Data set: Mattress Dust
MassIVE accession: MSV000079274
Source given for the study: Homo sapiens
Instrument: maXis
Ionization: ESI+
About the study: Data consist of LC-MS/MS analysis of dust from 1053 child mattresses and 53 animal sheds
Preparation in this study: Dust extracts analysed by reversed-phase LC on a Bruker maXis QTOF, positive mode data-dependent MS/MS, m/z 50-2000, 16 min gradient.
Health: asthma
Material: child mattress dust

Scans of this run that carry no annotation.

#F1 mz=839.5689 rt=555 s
**TALL, >50%** 839.5679

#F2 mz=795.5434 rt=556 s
**TALL, >50%** 795.5428
**SHORT, <10%** 283.2645

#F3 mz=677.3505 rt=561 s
**TALL, >50%** 677.3508
**SHORT, <10%** 507.2853

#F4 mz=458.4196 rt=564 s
**TALL, >50%** 339.3253
**MEDIUM, 10-50%** 340.3283 458.4192
**SHORT, <10%** 341.3300

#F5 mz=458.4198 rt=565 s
**TALL, >50%** 339.3253
**MEDIUM, 10-50%** 340.3277 458.4190
**SHORT, <10%** 341.3312

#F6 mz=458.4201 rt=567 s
**TALL, >50%** 339.3249
**MEDIUM, 10-50%** 340.3276 458.4196
**SHORT, <10%** 341.3296

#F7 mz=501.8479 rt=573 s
**TALL, >50%** 144.0775 311.2932 359.2479 377.2162 421.1889 439.2018
**MEDIUM, 10-50%** 177.1131 289.1557

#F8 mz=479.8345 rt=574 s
**TALL, >50%** 133.0862 160.9755 162.9892 177.1122 181.0003 233.0711 333.1864 377.2169

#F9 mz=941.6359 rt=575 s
**TALL, >50%** 941.6370
**SHORT, <10%** 427.2106

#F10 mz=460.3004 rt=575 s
**TALL, >50%** 311.2932 339.3254 460.3001
**MEDIUM, 10-50%** 271.1937 312.2979 315.2177 340.3274 458.4171
**SHORT, <10%** 133.0833 253.1783 359.2460

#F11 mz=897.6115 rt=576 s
**TALL, >50%** 897.6106
**SHORT, <10%** 427.2060

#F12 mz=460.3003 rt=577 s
**TALL, >50%** 460.2993
**MEDIUM, 10-50%** 311.2928 312.2954 339.3239 340.3317
**SHORT, <10%** 315.2197 359.2465 421.1937 457.3514 458.4178

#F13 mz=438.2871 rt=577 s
**TALL, >50%** 438.2877
**MEDIUM, 10-50%** 435.2704

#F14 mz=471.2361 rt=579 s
**TALL, >50%** 471.2359
**MEDIUM, 10-50%** 142.9388
**SHORT, <10%** 144.9362 351.2865 367.2887 391.2788 392.2776

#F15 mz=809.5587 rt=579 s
**TALL, >50%** 809.5605
**SHORT, <10%** 177.1103 184.0715 311.2957 368.3851 369.2940 386.3964 471.2363

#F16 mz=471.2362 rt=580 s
**TALL, >50%** 471.2350
**MEDIUM, 10-50%** 142.9388
**SHORT, <10%** 351.2879 353.3368 391.2809

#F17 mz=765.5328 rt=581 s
**TALL, >50%** 765.5332
**SHORT, <10%** 369.3017

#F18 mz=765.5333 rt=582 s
**TALL, >50%** 765.5341

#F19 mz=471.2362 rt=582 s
**TALL, >50%** 471.2361
**MEDIUM, 10-50%** 142.9391
**SHORT, <10%** 347.2553 353.3419 354.3489 391.2774 392.2908

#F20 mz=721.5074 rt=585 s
**TALL, >50%** 721.5071

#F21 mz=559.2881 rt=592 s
**TALL, >50%** 559.2880
**SHORT, <10%** 133.0839 142.9378 177.1113 283.1730 439.3347 440.3407 455.3352 479.3341

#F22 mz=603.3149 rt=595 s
**TALL, >50%** 603.3150
**SHORT, <10%** 142.9389 239.0872 483.3640 484.3680 485.3679 499.3636 523.3573 524.3581

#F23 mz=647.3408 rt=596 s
**TALL, >50%** 647.3414
**SHORT, <10%** 239.0854 527.3914 528.3971 567.3768

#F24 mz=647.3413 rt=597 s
**TALL, >50%** 647.3414
**SHORT, <10%** 527.3925 528.3936 567.3807 644.4426

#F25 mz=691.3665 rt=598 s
**TALL, >50%** 691.3669
**SHORT, <10%** 311.2939 367.1903 571.4180 572.4222 589.4250 688.4706 689.4704

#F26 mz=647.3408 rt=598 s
**TALL, >50%** 647.3410
**SHORT, <10%** 527.3884 528.3940 543.3858 644.4418

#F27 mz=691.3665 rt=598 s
**TALL, >50%** 691.3669
**SHORT, <10%** 311.2884 367.1875 571.4199 572.4283 589.4207 688.4619 689.4647

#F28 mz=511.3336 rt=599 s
**TALL, >50%** 511.3338
**SHORT, <10%** 144.0742

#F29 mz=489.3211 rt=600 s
**TALL, >50%** 489.3203
**MEDIUM, 10-50%** 367.3551 368.3578
**SHORT, <10%** 144.0753 177.1109 377.2188

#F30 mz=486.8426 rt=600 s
**TALL, >50%** 367.3561
**MEDIUM, 10-50%** 133.0837 368.3599
**SHORT, <10%** 144.0781 177.1119 369.3559 377.2141 481.2637

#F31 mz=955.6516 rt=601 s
**TALL, >50%** 955.6533
**SHORT, <10%** 177.1113 604.3192 605.3260 782.4952

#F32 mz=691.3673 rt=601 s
**TALL, >50%** 691.3677
**SHORT, <10%** 311.2953 367.1830 571.4163 572.4247 688.4680

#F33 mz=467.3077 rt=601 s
**TALL, >50%** 467.3082
**MEDIUM, 10-50%** 309.2786
**SHORT, <10%** 144.0784 177.1128

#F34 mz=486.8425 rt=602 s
**TALL, >50%** 367.3556
**MEDIUM, 10-50%** 368.3601 485.3419
**SHORT, <10%** 144.0744

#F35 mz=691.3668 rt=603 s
**TALL, >50%** 691.3666
**SHORT, <10%** 133.0859 177.1131 311.2904 367.1873 571.4157 572.4192 687.4708

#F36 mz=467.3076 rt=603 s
**TALL, >50%** 467.3078
**MEDIUM, 10-50%** 309.2765 310.2823

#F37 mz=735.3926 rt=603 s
**TALL, >50%** 735.3932
**SHORT, <10%** 133.0859 177.1086 184.0722 312.2935 615.4376 616.4446 634.4471

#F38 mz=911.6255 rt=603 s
**TALL, >50%** 911.6249
**SHORT, <10%** 133.0886

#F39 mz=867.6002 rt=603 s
**TALL, >50%** 867.6005
**SHORT, <10%** 133.0864

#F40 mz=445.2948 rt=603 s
**TALL, >50%** 445.2952
**MEDIUM, 10-50%** 133.0884 311.2972

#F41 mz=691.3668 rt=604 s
**TALL, >50%** 691.3668
**SHORT, <10%** 133.0856 571.4178 572.4202 589.4337 590.4327

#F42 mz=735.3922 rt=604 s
**TALL, >50%** 735.3928
**SHORT, <10%** 133.0863 144.0767 166.0904 177.1116 188.1006 210.1143 311.2921 615.4441 616.4467 633.4509 634.4487 635.4623 636.4609

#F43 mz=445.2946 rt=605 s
**TALL, >50%** 445.2947
**MEDIUM, 10-50%** 144.0788

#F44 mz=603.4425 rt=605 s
**TALL, >50%** 603.4435
**SHORT, <10%** 133.0857

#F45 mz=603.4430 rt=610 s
**TALL, >50%** 603.4428
**MEDIUM, 10-50%** 603.3064
**SHORT, <10%** 603.5371

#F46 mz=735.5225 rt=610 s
**TALL, >50%** 735.5229
**SHORT, <10%** 133.0856

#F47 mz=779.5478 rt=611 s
**TALL, >50%** 779.5479
**SHORT, <10%** 184.0721

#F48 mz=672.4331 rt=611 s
**TALL, >50%** 672.4321
**MEDIUM, 10-50%** 311.2926
**SHORT, <10%** 133.0859 144.0761 166.0898 177.1131 188.1003 221.1382 283.2595 284.2615 333.1832 377.2162 589.4279 590.4313

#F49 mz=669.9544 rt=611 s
**TALL, >50%** 133.0863 177.1120 283.2603 311.2939 589.4286
**MEDIUM, 10-50%** 144.0766 166.0890 221.1373 312.2980 377.2164 590.4270

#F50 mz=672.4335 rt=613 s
**TALL, >50%** 283.2616 672.4317
**MEDIUM, 10-50%** 133.0854 177.1106 284.2647 311.2956 589.4311 590.4394

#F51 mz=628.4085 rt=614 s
**TALL, >50%** 628.4076
**SHORT, <10%** 133.0851 144.0764 166.0876 177.1120 188.1003 221.1369 283.2620 284.2639 311.2936 333.1910 377.2128 545.4027 546.3951

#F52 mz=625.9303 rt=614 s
**TALL, >50%** 133.0862 177.1109 283.2617 311.2926
**MEDIUM, 10-50%** 144.0773 166.0895 188.1010 221.1399 255.2309 284.2648 312.2971 333.1891 377.2116 546.4052

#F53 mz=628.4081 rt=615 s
**TALL, >50%** 628.4070
**MEDIUM, 10-50%** 283.2619
**SHORT, <10%** 133.0866 166.0868 177.1130 188.1015 241.1741 255.2330 284.2642 311.2935 312.2937 333.1873

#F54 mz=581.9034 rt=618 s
**TALL, >50%** 133.0847 177.1129
**MEDIUM, 10-50%** 117.0914 144.0761 166.0897 221.1394 283.2642 284.2665 311.2922 333.1841 377.2142 501.3785

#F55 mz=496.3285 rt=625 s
**TALL, >50%** 496.3279
**SHORT, <10%** 133.0857 144.0744 166.0917 177.1111 333.1876 441.2140 481.2609

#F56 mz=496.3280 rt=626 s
**TALL, >50%** 496.3284
**SHORT, <10%** 133.0857 144.0765 177.1107 309.2789 310.2856 333.1848 377.2108 481.2567

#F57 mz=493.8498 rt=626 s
**TALL, >50%** 309.2798
**MEDIUM, 10-50%** 133.0869 177.1112 310.2787 363.1732 377.2113 419.2214 481.2651

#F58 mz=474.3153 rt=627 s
**TALL, >50%** 471.3650 472.3662 474.3154
**MEDIUM, 10-50%** 251.0453 307.1082 363.1701
**SHORT, <10%** 133.0847 177.1108 364.1803

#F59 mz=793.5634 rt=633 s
**TALL, >50%** 793.5649
**SHORT, <10%** 283.2586

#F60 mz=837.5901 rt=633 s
**TALL, >50%** 837.5901

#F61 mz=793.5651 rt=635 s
**TALL, >50%** 793.5651
**SHORT, <10%** 793.4263

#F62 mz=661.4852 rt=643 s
**TALL, >50%** 661.4851

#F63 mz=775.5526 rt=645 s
**TALL, >50%** 775.5530
**SHORT, <10%** 411.2143

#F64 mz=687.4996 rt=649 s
**TALL, >50%** 687.4998
**SHORT, <10%** 283.2621 284.2732 684.6066

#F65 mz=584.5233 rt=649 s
**TALL, >50%** 227.1992 255.2309 283.2617
**MEDIUM, 10-50%** 199.1684 228.2015 256.2349 284.2643 311.2925 584.5233
**SHORT, <10%** 200.1721 229.2033 257.2363 312.2951 582.7020

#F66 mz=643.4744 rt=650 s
**TALL, >50%** 643.4753
**SHORT, <10%** 641.4539

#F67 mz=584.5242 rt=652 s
**TALL, >50%** 227.1995 255.2312 283.2624
**MEDIUM, 10-50%** 199.1687 228.2024 256.2348 284.2657 311.2930 312.2966 584.5234
**SHORT, <10%** 200.1703 257.2353

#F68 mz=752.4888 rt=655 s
**TALL, >50%** 752.4878
**SHORT, <10%** 133.0873 144.0758 166.0885 177.1120 188.0997 210.1145 221.1378 333.1884 378.2198 421.2377 745.4184 749.4111 750.5118

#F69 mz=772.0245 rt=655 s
**TALL, >50%** 133.0849 144.0756 166.0891 177.1111 311.2917
**MEDIUM, 10-50%** 421.2427

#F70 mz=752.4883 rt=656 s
**TALL, >50%** 752.4880
**SHORT, <10%** 133.0857 144.0767 166.0892 177.1104 184.0732 188.1028 210.1141 333.1869 375.1954 377.2147 421.2442 471.3202 750.5303

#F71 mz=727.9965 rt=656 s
**TALL, >50%** 133.0863 144.0765 166.0889 177.1119
**MEDIUM, 10-50%** 155.0957 188.1007 221.1382 232.1313 289.1610 331.1853 377.2106 421.2349 471.3246

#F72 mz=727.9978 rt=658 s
**TALL, >50%** 133.0858 144.0766 166.0900 177.1120
**MEDIUM, 10-50%** 188.1014 210.1144 221.1359 232.1265 265.1671 333.1888 334.1976 377.2114 421.2410 485.3420

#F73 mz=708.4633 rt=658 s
**TALL, >50%** 708.4626
**SHORT, <10%** 133.0844 144.0747 166.0889 177.1122 188.0997 221.1383 309.2792 310.2824 311.2951 333.1853 377.2159 421.2352 705.5184

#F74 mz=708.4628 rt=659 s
**TALL, >50%** 708.4630
**SHORT, <10%** 133.0858 144.0767 166.0887 177.1113 188.1029 221.1395 289.1618 309.2766 311.2915 333.1888 377.2102 378.2143 421.2417

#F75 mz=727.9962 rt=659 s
**TALL, >50%** 133.0850 144.0759 166.0907 177.1093
**MEDIUM, 10-50%** 188.1050 311.2984 333.1876 377.2131

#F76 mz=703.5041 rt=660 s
**TALL, >50%** 703.4943
**MEDIUM, 10-50%** 133.0864 144.0768 177.1110
**SHORT, <10%** 117.0884 166.0891 184.0733 188.1014 221.1400 333.1851 377.2139 421.2385 471.3275 700.9606

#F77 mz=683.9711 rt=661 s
**TALL, >50%** 133.0850 144.0761 166.0891 177.1109 221.1374 283.2612
**MEDIUM, 10-50%** 188.1030 210.1149 311.2935 325.2713 333.1891 377.2131 421.2368 657.3698

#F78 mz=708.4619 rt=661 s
**TALL, >50%** 708.4617
**SHORT, <10%** 133.0855 144.0766 166.0897 177.1102 210.1149 263.2429 309.2792 311.2925 333.1869 377.2126 704.4965 705.5050 706.5081

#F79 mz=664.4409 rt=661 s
**TALL, >50%** 664.4360
**SHORT, <10%** 133.0852 144.0777 166.0894 177.1113 265.1603 311.2927 333.1854 377.2105 421.2502 661.4778

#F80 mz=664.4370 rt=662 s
**TALL, >50%** 664.4371
**SHORT, <10%** 133.0858 144.0762 166.0894 177.1123 188.1017 210.1156 221.1400 289.1655 333.1916 377.2158 421.2417 661.4789 662.4761

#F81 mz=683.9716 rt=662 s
**TALL, >50%** 133.0858 144.0763 166.0894 177.1115 283.2610 325.2717
**MEDIUM, 10-50%** 188.1024 210.1124 221.1395 232.1278 284.2640 311.2934 377.2133 421.2391

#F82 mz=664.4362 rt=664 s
**TALL, >50%** 664.4366
**SHORT, <10%** 133.0848 144.0758 166.0884 177.1108 188.1023 221.1355 283.2603 333.1869 377.2129 421.2360 523.2600 657.3645 661.4792

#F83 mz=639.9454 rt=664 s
**TALL, >50%** 133.0849 166.0897 177.1115
**MEDIUM, 10-50%** 102.0688 144.0758 188.1027 221.1384 253.2152 281.2455 307.2623 309.2780 333.1883 377.2141 421.2427

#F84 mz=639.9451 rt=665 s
**TALL, >50%** 133.0859 144.0760 177.1107
**MEDIUM, 10-50%** 166.0887 188.1031 210.1146 221.1369 253.2164 255.2312 289.1617 333.1887 377.2122 421.2386 613.3372

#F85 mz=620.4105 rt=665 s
**TALL, >50%** 620.4102
**SHORT, <10%** 124.0806 133.0878 144.0765 166.0880 177.1115 188.1006 333.1885 377.2152 421.2440 455.2400 613.3328 617.4509 618.4595

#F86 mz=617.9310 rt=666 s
**TALL, >50%** 133.0857 615.4407
**MEDIUM, 10-50%** 144.0751 166.0896 175.0981 177.1117 188.1007 221.1346 333.1837 377.2137 421.2372 471.3245
**SHORT, <10%** 178.1132 613.3464

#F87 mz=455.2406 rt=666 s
**TALL, >50%** 455.2403
**MEDIUM, 10-50%** 142.9376
**SHORT, <10%** 375.2793

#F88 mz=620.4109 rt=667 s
**TALL, >50%** 620.4109
**SHORT, <10%** 133.0860 144.0759 166.0893 177.1118 188.1032 210.1140 221.1367 333.1887 377.2137 378.2197 421.2404 463.2531 613.3350

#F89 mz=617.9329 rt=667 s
**TALL, >50%** 133.0865 144.0761 166.0886 177.1102
**MEDIUM, 10-50%** 188.1041 210.1163 221.1379 289.1623 333.1891 377.2140 421.2399 529.3753 613.3370 615.4422

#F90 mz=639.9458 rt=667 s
**TALL, >50%** 133.0874 144.0767 177.1119 253.2163 255.2287 283.2640 307.2634 309.2786
**MEDIUM, 10-50%** 166.0882 210.1146 280.1546 281.2462 308.2680 636.5511

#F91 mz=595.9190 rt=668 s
**TALL, >50%** 133.0857 144.0757 177.1114 255.2299 269.2466
**MEDIUM, 10-50%** 166.0891 210.1137 221.1384 227.1989 283.2609 333.1869 377.2165 421.2411 569.3161
